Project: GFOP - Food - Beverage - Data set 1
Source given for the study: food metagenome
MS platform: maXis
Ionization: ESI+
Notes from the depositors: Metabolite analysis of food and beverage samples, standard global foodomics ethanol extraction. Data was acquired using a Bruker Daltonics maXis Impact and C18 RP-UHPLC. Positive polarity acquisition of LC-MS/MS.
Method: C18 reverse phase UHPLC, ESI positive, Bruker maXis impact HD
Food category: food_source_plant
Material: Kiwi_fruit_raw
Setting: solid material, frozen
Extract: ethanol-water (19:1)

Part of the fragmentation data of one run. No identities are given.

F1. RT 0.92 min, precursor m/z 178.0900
# Ion m/z, Abund
61.0134, 100.0
104.0537, 41.9
87.0270, 10.4
102.0564, 9.9
161.0632, 7.9
84.0464, 7.5
74.0260, 7.5
130.0879, 4.6
178.0893, 3.1

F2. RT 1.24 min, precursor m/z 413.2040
# Ion m/z, Abund
181.0977, 100.0
209.0925, 58.4
136.0760, 19.8
70.0669, 13.3
205.1192, 9.7
182.0986, 8.1
72.0824, 7.0
302.1339, 5.9
155.0825, 5.6
110.0730, 4.8

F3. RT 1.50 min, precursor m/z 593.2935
# Ion m/z, Abund
302.1705, 100.0
136.0759, 82.6
169.1336, 69.6
197.1284, 60.4
181.0974, 55.7
292.1294, 37.4
303.1738, 18.0
275.1618, 15.5
162.0765, 13.9
205.1194, 11.6

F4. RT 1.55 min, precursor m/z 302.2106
# Ion m/z, Abund
86.0978, 100.0
72.0828, 40.1
185.1653, 32.9
171.1500, 26.5
189.1243, 24.9
172.1084, 15.1
203.1377, 8.4
130.0848, 7.6
87.1016, 4.4
186.1669, 3.5

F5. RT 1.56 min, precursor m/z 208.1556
# Ion m/z, Abund
86.0976, 100.0
130.0866, 82.7
172.1085, 60.9
189.1334, 25.5
70.0673, 24.7
112.0873, 24.6
98.0632, 9.7
156.1125, 9.5
155.0827, 9.1
136.0740, 6.6

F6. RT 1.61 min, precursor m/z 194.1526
# Ion m/z, Abund
84.0825, 100.0
144.1022, 64.6
86.0977, 38.5
161.1306, 8.4
135.0434, 5.8
120.0822, 3.8
136.0750, 3.6
69.0719, 3.6
112.0766, 3.4

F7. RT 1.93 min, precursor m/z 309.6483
# Ion m/z, Abund
136.0759, 100.0
225.0984, 54.2
110.0720, 47.1
197.1036, 30.2
137.0604, 27.7
208.0724, 26.9
152.0815, 25.3
119.0498, 21.6
167.0928, 20.1
166.0617, 15.6

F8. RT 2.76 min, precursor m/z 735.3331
# Ion m/z, Abund
393.1783, 100.0
233.1292, 38.2
261.1237, 36.8
244.0936, 30.5
394.1810, 23.6
296.1251, 20.2
226.0827, 10.0
492.2464, 8.1
343.1617, 7.8
136.0761, 6.0

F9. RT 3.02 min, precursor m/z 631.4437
# Ion m/z, Abund
185.1665, 100.0
213.1615, 88.8
203.1409, 31.5
316.2256, 26.9
86.0982, 12.1
186.1696, 11.0
214.1641, 10.8
317.2288, 5.1

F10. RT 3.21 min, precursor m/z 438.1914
# Ion m/z, Abund
120.0823, 100.0
231.1148, 39.5
249.1256, 37.0
162.0778, 36.2
144.0668, 30.0
186.0930, 14.8
102.0567, 13.3
121.0857, 9.1
204.1043, 8.6
435.2742, 8.5

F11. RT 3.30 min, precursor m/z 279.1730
# Ion m/z, Abund
86.0984, 100.0
120.0824, 59.2
166.0887, 14.7
110.0730, 14.2
129.1035, 9.9
69.0723, 6.2
166.0629, 5.9
84.0826, 5.8
121.0839, 4.9
103.0558, 4.2

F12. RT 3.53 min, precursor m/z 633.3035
# Ion m/z, Abund
330.1434, 100.0
259.1059, 77.7
302.1480, 35.2
384.1915, 34.6
429.2122, 25.6
241.0948, 20.8
401.2171, 18.8
87.0569, 17.4
331.1456, 15.7
205.0993, 14.1
